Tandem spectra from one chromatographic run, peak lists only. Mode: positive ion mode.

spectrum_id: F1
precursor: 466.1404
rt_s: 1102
peak_mz: [109.050,112.060,135.044,136.075,152.072,156.081,165.012,169.068,178.088,179.087,190.087,204.071,208.102,209.107,236.101,237.099,254.112,255.116]
h: [73,153,101,111,146,89,108,94,689,116,536,94,674,89,425,150,999,188]

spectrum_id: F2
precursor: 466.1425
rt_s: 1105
peak_mz: [126.065,178.069,178.090,180.092,187.090,190.089,194.088,206.087,208.103,209.104,219.011,236.105,254.109,255.119,270.106,303.087,326.899,397.263]
h: [121,78,162,70,80,154,75,78,675,183,70,215,999,147,91,80,70,72]

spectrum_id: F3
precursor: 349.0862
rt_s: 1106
peak_mz: [97.037,132.994,135.038,136.074,137.058,138.064,141.034,152.069,153.065,155.093,165.006,206.133,221.064,283.161,288.182,289.153,303.086,306.087]
h: [62,71,55,280,999,135,78,381,60,55,80,58,92,61,56,63,73,119]

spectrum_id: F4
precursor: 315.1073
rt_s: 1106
peak_mz: [97.038,135.054,136.043,141.073,142.951,149.072,150.106,152.034,152.071,153.051,153.068,176.085,213.067,213.109,235.089,253.246,296.356,313.138]
h: [70,39,40,55,41,185,40,46,999,107,74,40,40,40,41,44,78,59]

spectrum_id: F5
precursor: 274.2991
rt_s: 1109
peak_mz: [106.099,121.113,148.121,163.091,166.064,185.095,187.118,188.016,194.079,196.990,203.139,204.149,213.117,230.265,247.043,254.265,256.284,274.300]
h: [64,67,56,81,63,80,76,54,72,52,130,58,89,95,54,81,163,999]

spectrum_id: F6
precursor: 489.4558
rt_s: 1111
peak_mz: [127.049,153.055,164.938,183.045,192.142,197.074,217.118,230.117,247.119,250.095,273.027,276.098,286.028,426.363,444.391,445.398,446.394,489.458]
h: [49,47,51,52,46,45,43,61,44,57,63,98,45,67,999,227,125,320]

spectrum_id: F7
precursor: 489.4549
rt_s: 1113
peak_mz: [97.005,109.042,145.074,151.073,154.067,154.102,235.948,249.231,296.122,311.234,344.198,406.074,426.386,442.243,444.393,445.394,446.388,489.461]
h: [78,72,85,71,77,68,71,89,130,119,70,71,112,82,999,489,308,450]

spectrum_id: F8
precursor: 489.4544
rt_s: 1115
peak_mz: [111.091,136.054,148.075,156.077,173.096,239.188,251.155,257.112,275.143,283.173,313.211,328.025,368.107,388.171,444.393,445.397,446.393,489.458]
h: [78,69,78,70,71,71,74,77,79,95,75,81,77,72,999,380,245,302]

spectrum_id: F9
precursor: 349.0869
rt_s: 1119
peak_mz: [97.045,98.999,110.047,125.104,132.057,137.059,137.110,138.062,148.124,149.068,151.052,152.072,198.053,200.091,261.155,279.267,329.730,347.224]
h: [116,63,59,63,66,999,51,140,54,59,59,172,63,70,54,54,70,66]

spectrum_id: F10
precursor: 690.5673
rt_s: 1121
peak_mz: [95.099,102.069,109.108,139.103,152.072,185.075,248.083,254.115,280.277,302.089,430.047,445.213,499.552,549.534,550.488,550.545,551.553,622.103]
h: [75,61,85,67,220,71,67,171,74,63,66,63,73,999,70,282,183,72]

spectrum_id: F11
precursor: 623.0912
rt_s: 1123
peak_mz: [269.963,289.971,290.956,291.966,331.987,351.991,353.986,394.006,414.016,416.011,456.033,458.024,476.038,478.033,540.057,541.057,558.070,623.091]
h: [52,72,42,50,131,105,51,218,146,143,180,61,212,343,924,112,290,999]

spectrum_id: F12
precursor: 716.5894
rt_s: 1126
peak_mz: [121.114,125.077,149.145,237.237,280.294,298.198,311.280,340.324,371.075,396.170,397.211,408.132,488.065,575.554,576.560,577.578,578.586,679.144]
h: [71,62,101,106,115,68,118,71,65,59,59,57,59,999,367,715,192,57]

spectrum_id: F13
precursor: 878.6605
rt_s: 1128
peak_mz: [95.098,108.054,138.067,227.084,247.097,267.290,268.080,304.110,339.321,425.235,443.096,475.267,504.194,575.489,575.556,576.565,577.571,610.135]
h: [107,140,95,77,78,82,94,224,73,79,81,72,77,77,999,354,263,74]

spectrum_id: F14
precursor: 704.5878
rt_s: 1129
peak_mz: [101.068,133.121,142.951,149.146,201.136,222.097,296.317,357.197,390.054,432.166,481.139,563.554,564.563,565.570,567.550,605.820,660.382,684.349]
h: [89,62,65,116,80,70,65,63,67,67,78,999,230,78,90,63,64,68]

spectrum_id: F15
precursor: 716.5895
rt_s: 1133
peak_mz: [95.096,102.061,111.127,112.126,149.143,163.165,177.186,197.143,237.244,265.273,280.290,311.282,313.304,575.555,576.561,577.569,578.580,579.596]
h: [44,48,52,45,46,58,44,51,44,90,53,50,51,999,337,632,127,51]

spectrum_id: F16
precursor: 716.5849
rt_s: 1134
peak_mz: [95.098,109.110,111.094,121.109,135.126,149.149,153.158,237.242,265.279,267.090,280.282,311.283,339.322,575.550,576.565,577.570,578.577,579.579]
h: [51,108,51,55,105,67,56,109,161,52,91,84,136,999,446,699,265,91]

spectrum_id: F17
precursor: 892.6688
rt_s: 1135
peak_mz: [143.165,152.082,184.091,198.098,220.059,304.111,324.133,351.086,362.137,497.049,499.292,547.891,553.253,589.576,590.573,614.247,745.483,808.618]
h: [85,169,80,95,141,160,77,80,110,74,78,76,79,999,205,91,86,80]

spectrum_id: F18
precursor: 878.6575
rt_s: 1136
peak_mz: [121.112,140.170,165.177,188.107,220.065,237.237,261.090,265.277,286.090,287.233,299.177,455.043,575.556,576.562,577.565,601.179,726.311,794.599]
h: [45,41,69,46,46,70,54,41,59,42,42,43,999,291,135,47,47,55]

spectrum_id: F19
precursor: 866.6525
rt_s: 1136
peak_mz: [121.114,122.119,132.993,147.083,183.125,199.087,209.138,239.255,286.088,550.530,563.551,563.640,564.559,565.554,581.684,589.578,687.122,762.395]
h: [72,69,58,69,57,57,123,72,95,66,999,79,436,187,61,64,78,58]

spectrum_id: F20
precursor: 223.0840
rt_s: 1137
peak_mz: [132.090,133.028,136.085,149.032,163.164,169.050,177.151,178.151,180.058,182.979,191.023,192.022,193.013,194.792,206.139,207.049,208.056,209.031]
h: [344,185,194,177,235,460,226,165,224,181,733,449,172,170,192,780,248,999]

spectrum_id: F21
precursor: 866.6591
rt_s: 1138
peak_mz: [95.095,188.110,220.053,230.183,231.184,271.208,276.200,313.299,317.180,451.258,456.271,477.391,563.555,564.564,565.555,586.471,596.201,848.611]
h: [70,56,109,49,50,57,47,80,49,47,49,56,999,336,160,48,49,68]

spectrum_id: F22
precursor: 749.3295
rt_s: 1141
peak_mz: [108.064,119.103,121.098,125.070,136.074,149.147,224.096,245.117,246.113,255.178,391.152,453.123,604.595,605.599,606.610,659.329,660.316,749.335]
h: [48,61,45,58,49,67,55,62,46,49,79,45,47,158,123,155,76,999]

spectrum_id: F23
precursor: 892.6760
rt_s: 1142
peak_mz: [109.110,162.915,176.151,188.118,220.049,265.270,290.060,304.107,367.056,430.161,531.236,583.316,589.573,590.571,591.589,605.327,665.439,808.634]
h: [62,46,44,50,64,47,51,73,46,51,50,46,999,359,59,54,46,112]

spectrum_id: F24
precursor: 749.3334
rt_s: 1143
peak_mz: [120.093,120.983,125.026,145.068,165.173,211.118,229.060,255.147,342.151,403.214,575.156,605.604,606.609,657.326,659.330,660.339,747.494,749.333]
h: [41,45,44,44,43,79,55,41,52,53,41,211,139,41,188,84,73,999]

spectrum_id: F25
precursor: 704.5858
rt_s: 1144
peak_mz: [109.109,110.116,111.129,121.112,164.928,237.245,280.290,281.294,311.288,331.982,361.195,372.264,381.315,407.319,563.553,564.560,565.564,670.353]
h: [49,34,57,86,46,128,72,37,57,35,41,36,49,35,999,308,85,35]

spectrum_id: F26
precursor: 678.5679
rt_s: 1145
peak_mz: [113.146,145.008,184.104,239.164,239.260,251.144,270.261,271.269,283.107,287.179,313.302,333.194,463.025,537.540,538.540,545.265,591.338,635.304]
h: [114,85,87,82,263,87,276,109,83,124,215,117,82,999,302,101,148,130]

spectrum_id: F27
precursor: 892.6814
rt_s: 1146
peak_mz: [99.100,152.087,180.905,188.114,220.061,268.081,286.101,290.074,325.322,381.336,436.236,512.205,568.361,589.574,590.579,591.588,592.572,808.640]
h: [58,78,49,54,109,78,50,47,54,48,57,56,54,999,630,170,49,52]

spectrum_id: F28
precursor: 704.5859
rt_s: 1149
peak_mz: [109.113,111.130,131.084,143.085,177.182,179.193,234.016,235.267,239.260,263.165,273.065,280.288,291.260,313.299,355.165,563.556,564.562,565.559]
h: [58,52,39,45,42,44,44,54,48,45,38,48,40,68,39,999,466,184]

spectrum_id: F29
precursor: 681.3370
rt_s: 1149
peak_mz: [95.096,133.025,200.090,225.239,245.118,252.255,268.292,270.269,271.277,299.182,313.306,354.197,451.230,537.542,538.543,591.328,679.515,681.335]
h: [89,57,63,61,54,56,66,248,57,55,133,55,71,291,351,245,82,999]

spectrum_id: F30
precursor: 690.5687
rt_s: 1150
peak_mz: [109.109,123.126,135.130,149.144,239.259,280.291,282.298,311.287,313.303,547.517,549.538,550.542,551.553,552.556]
h: [41,43,54,39,79,45,38,46,46,41,999,321,177,82]

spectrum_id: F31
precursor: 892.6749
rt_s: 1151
peak_mz: [122.075,149.105,188.110,220.059,286.093,303.169,326.089,328.089,339.329,352.050,411.171,453.294,589.575,590.576,591.580,603.322,808.626,892.672]
h: [52,52,61,47,75,43,83,45,43,46,44,47,999,329,69,43,83,61]

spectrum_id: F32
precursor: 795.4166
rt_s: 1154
peak_mz: [136.075,173.094,222.144,223.107,232.161,234.068,363.081,375.133,397.244,429.066,439.034,534.300,550.201,659.404,705.413,749.407,777.429,795.416]
h: [28,34,31,31,29,28,28,35,26,33,27,34,27,42,80,133,39,999]

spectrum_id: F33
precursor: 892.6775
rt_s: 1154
peak_mz: [95.096,107.091,156.054,164.940,188.048,188.109,220.057,238.140,265.129,265.278,286.101,290.063,304.109,339.232,589.571,590.577,591.572,856.647]
h: [53,43,40,40,40,56,123,43,67,46,48,62,63,42,999,346,159,65]

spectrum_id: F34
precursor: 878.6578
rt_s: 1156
peak_mz: [188.108,220.057,237.242,268.084,286.095,304.105,575.558,576.560,577.573,794.579,794.615,795.606,842.650,860.651]
h: [58,81,64,89,61,40,999,388,101,35,44,36,31,31]

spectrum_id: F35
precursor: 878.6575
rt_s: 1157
peak_mz: [152.087,188.111,220.060,237.239,268.083,575.557,576.556,577.566,794.609]
h: [32,53,119,54,31,999,325,125,55]

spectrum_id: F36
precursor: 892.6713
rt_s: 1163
peak_mz: [107.028,115.085,173.107,188.114,217.118,220.053,250.071,286.099,304.113,325.302,326.087,573.223,589.573,590.576,591.578,711.048,808.623,856.659]
h: [44,60,52,54,44,71,62,88,83,46,61,54,999,440,188,55,105,53]

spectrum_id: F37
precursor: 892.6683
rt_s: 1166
peak_mz: [152.083,188.109,220.057,224.132,237.140,250.072,251.185,265.281,290.066,304.106,558.385,589.570,590.574,591.589,593.567,662.010,856.660,892.675]
h: [48,62,102,45,44,106,50,45,55,136,45,999,386,78,59,45,44,60]

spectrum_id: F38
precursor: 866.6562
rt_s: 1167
peak_mz: [164.031,164.949,188.111,217.125,220.060,239.263,268.090,286.094,311.175,343.118,486.138,532.361,549.566,563.556,564.559,565.570,830.665]
h: [38,33,74,32,142,36,53,75,31,33,42,50,34,999,415,85,35]

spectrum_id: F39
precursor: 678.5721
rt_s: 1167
peak_mz: [95.954,109.110,111.126,177.070,239.257,259.159,268.285,270.269,293.203,307.173,313.310,472.172,495.327,537.538,538.540,539.597,631.491,635.338]
h: [62,92,67,55,99,66,126,167,69,62,65,52,52,999,323,56,52,109]

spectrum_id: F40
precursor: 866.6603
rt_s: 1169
peak_mz: [135.132,155.049,175.062,188.107,211.266,220.058,232.121,239.255,240.263,251.251,268.076,369.257,458.874,563.504,563.554,564.556,565.515,782.595]
h: [91,38,38,87,37,147,41,47,57,39,61,39,47,67,999,660,71,64]

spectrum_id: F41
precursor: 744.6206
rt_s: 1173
peak_mz: [95.059,95.098,97.029,109.114,128.164,205.211,239.259,245.114,247.265,265.276,339.328,399.222,564.268,603.587,604.592,605.605,606.607,741.599]
h: [86,114,81,93,74,65,94,87,149,177,88,67,91,999,546,414,183,69]

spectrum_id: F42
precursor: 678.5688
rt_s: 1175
peak_mz: [99.090,109.084,121.080,123.045,142.947,210.241,270.265,287.188,313.304,337.273,365.173,366.191,495.300,537.543,538.540,539.542,551.404,552.388]
h: [65,65,75,66,66,103,339,85,76,69,116,70,70,999,471,97,99,71]

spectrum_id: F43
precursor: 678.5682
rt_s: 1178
peak_mz: [95.097,97.071,149.147,270.265,271.267,313.303,321.266,322.271,418.299,439.241,495.317,537.539,538.536,539.539,591.328,607.451,608.446,621.365]
h: [70,75,139,327,77,92,69,77,84,77,80,999,322,158,108,142,80,75]

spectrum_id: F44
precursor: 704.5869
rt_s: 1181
peak_mz: [95.096,113.107,121.113,153.138,223.092,237.241,294.303,299.089,305.160,311.289,323.208,393.287,402.246,495.190,563.558,564.563,565.564,566.562]
h: [182,65,50,62,55,66,48,73,48,51,63,46,48,47,999,548,176,80]

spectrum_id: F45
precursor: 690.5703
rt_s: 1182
peak_mz: [111.127,221.242,237.253,239.257,280.293,282.305,399.228,549.539,550.543,551.555,552.564]
h: [44,37,52,112,56,62,31,999,300,209,63]

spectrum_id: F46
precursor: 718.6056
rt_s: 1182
peak_mz: [97.072,109.111,121.111,123.125,135.133,137.148,223.111,237.241,239.257,265.280,280.287,282.296,575.557,576.559,577.572,578.576,579.463,579.579]
h: [44,129,58,77,46,97,86,90,88,60,45,74,872,383,999,280,44,192]

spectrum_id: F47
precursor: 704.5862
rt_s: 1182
peak_mz: [95.091,122.117,137.144,149.151,164.171,216.079,223.084,237.248,270.263,283.144,294.316,311.285,357.185,439.321,563.555,564.558,565.555,656.483]
h: [41,36,57,50,38,36,44,56,82,50,46,38,49,38,999,324,116,41]

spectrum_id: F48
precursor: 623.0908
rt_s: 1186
peak_mz: [289.970,331.982,333.981,351.995,353.991,373.999,394.006,414.011,416.009,456.029,458.027,476.036,478.031,479.030,540.055,541.056,558.067,623.090]
h: [55,138,61,94,51,54,246,162,119,225,62,194,323,56,964,121,311,999]

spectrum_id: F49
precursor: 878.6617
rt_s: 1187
peak_mz: [137.147,188.106,220.057,237.249,250.074,265.274,268.082,286.094,575.556,576.561,577.566,794.606,860.635]
h: [38,57,112,31,54,100,48,41,999,453,148,38,30]

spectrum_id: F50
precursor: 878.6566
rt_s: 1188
peak_mz: [206.117,220.054,237.243,250.068,265.278,304.116,381.328,575.557,576.562,577.560,578.582,875.622]
h: [31,56,38,34,38,54,34,999,373,114,30,30]

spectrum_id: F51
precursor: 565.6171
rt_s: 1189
peak_mz: [168.124,273.161,281.316,282.306,295.979,297.971,299.333,300.342,300.990,309.355,310.344,311.345,327.365,328.109,493.281,496.347,519.259,519.325]
h: [78,59,71,904,88,59,242,138,91,100,999,135,162,61,59,61,70,67]

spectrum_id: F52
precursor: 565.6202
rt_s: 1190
peak_mz: [102.078,109.109,115.085,124.093,186.092,281.320,282.306,297.028,299.331,299.983,309.349,310.341,311.344,312.978,327.364,328.377,477.260,520.405]
h: [78,84,81,100,83,166,904,92,346,85,137,999,195,78,200,107,113,92]

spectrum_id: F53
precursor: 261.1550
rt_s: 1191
peak_mz: [98.110,119.098,135.056,164.125,167.089,172.063,178.080,179.124,184.118,186.069,189.095,191.135,259.214,261.155]
h: [59,89,45,52,59,52,54,52,97,114,49,61,65,999]

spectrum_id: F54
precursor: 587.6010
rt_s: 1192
peak_mz: [141.140,179.096,197.094,240.124,272.213,295.066,305.270,321.263,323.259,358.291,486.366,528.532,530.405,558.068,584.322,585.370,585.585,587.601]
h: [60,71,72,78,70,71,91,71,64,88,71,68,75,120,81,60,68,999]

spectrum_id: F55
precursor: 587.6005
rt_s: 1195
peak_mz: [116.062,173.088,185.090,198.062,213.205,252.155,254.999,296.109,318.027,320.935,322.303,343.163,361.121,461.300,471.380,531.294,584.333,587.601]
h: [66,66,61,54,53,62,61,69,53,54,67,57,54,64,74,58,67,999]

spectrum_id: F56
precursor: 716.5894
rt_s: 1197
peak_mz: [95.099,123.125,149.136,155.083,165.066,216.047,236.997,247.268,250.041,280.289,340.320,540.304,575.558,576.556,577.570,578.580,579.587,714.495]
h: [83,94,62,86,68,61,74,88,71,143,75,64,956,277,999,286,112,91]

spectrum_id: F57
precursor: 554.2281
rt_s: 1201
peak_mz: [223.085,224.085,225.064,226.070,269.009,281.086,282.976,285.036,299.090,300.099,355.103,356.104,357.103,359.052,371.132,551.685,552.245,552.688]
h: [721,201,923,150,137,149,153,251,999,179,907,312,372,169,205,228,193,171]

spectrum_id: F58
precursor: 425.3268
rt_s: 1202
peak_mz: [119.098,135.095,162.068,164.939,165.175,170.983,186.981,232.068,237.128,275.142,299.188,308.157,352.216,363.231,377.762,382.267,423.157,425.325]
h: [53,44,46,55,49,50,47,53,103,49,46,50,59,59,54,56,67,999]

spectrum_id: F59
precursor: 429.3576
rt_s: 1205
peak_mz: [117.005,121.106,158.978,175.047,176.080,186.990,226.970,235.009,275.155,293.112,298.193,301.204,370.070,374.043,382.261,409.344,427.347,429.358]
h: [30,33,69,32,51,36,55,32,32,32,55,52,31,31,51,34,225,999]

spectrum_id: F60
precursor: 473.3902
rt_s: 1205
peak_mz: [128.962,131.022,147.001,164.987,189.071,205.104,236.999,273.199,292.225,299.145,305.282,321.923,339.179,341.127,361.306,372.198,471.371,473.390]
h: [42,61,47,46,69,49,59,45,46,46,46,42,46,49,47,98,325,999]

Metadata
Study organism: Colostethus panamansis
Instrument: maXis
This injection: extract: ethyl acetate; medium: R2A broth; setting: dorsal skin
Project: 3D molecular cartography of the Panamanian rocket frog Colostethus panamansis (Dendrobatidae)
